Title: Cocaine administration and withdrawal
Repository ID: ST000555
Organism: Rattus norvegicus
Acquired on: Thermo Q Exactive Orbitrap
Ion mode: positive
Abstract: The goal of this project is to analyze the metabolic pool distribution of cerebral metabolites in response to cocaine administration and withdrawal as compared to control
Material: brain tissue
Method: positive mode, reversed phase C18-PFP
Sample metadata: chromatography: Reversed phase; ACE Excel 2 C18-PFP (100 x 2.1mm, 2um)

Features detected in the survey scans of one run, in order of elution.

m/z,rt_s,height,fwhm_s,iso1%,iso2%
211.2,181,6.1e4,4,-,-
782.6,181,4.8e4,5,-,-
906.3,181,4.6e4,4,76,-
756.2,181,4.6e4,2,-,-
932.3,181,3.9e4,2,-,-
614.2,181,3.9e4,4,-,-
669.3,181,3.4e4,3,-,-
722.3,181,3.4e4,2,-,-
563.7,181,3.0e4,8,-,-
566.7,181,3.0e4,4,-,-
778.3,182,8.2e4,3,-,-
707.6,182,6.8e4,3,-,-
897.3,182,6.2e4,4,-,-
780.8,182,5.9e4,7,-,-
812.1,182,5.6e4,2,-,-
358.3,182,4.8e4,3,-,-
547.4,182,4.8e4,2,-,-
666.5,182,4.8e4,4,-,-
779.6,182,4.5e4,4,-,-
806.1,182,3.6e4,7,-,-
720.0,182,9.5e4,3,-,-
799.5,182,4.0e4,4,-,-
655.5,182,3.7e4,6,-,-
966.2,182,2.9e4,4,76,-
981.4,183,1.1e5,4,-,-
741.9,183,1.0e5,4,-,-
742.7,183,8.5e4,2,-,-
724.5,183,5.0e4,2,-,-
332.2,183,4.9e4,2,-,-
862.2,183,3.4e4,3,-,-
983.1,183,3.2e4,4,-,-
901.2,183,2.9e4,4,-,-
326.4,183,2.7e4,2,-,-
999.7,183,2.7e4,4,-,-
578.6,183,8.7e4,3,-,-
719.5,183,6.6e4,5,-,-
591.1,183,5.5e4,3,-,-
747.0,183,4.8e4,5,-,-
867.3,183,4.3e4,2,-,-
781.7,183,3.7e4,7,-,-
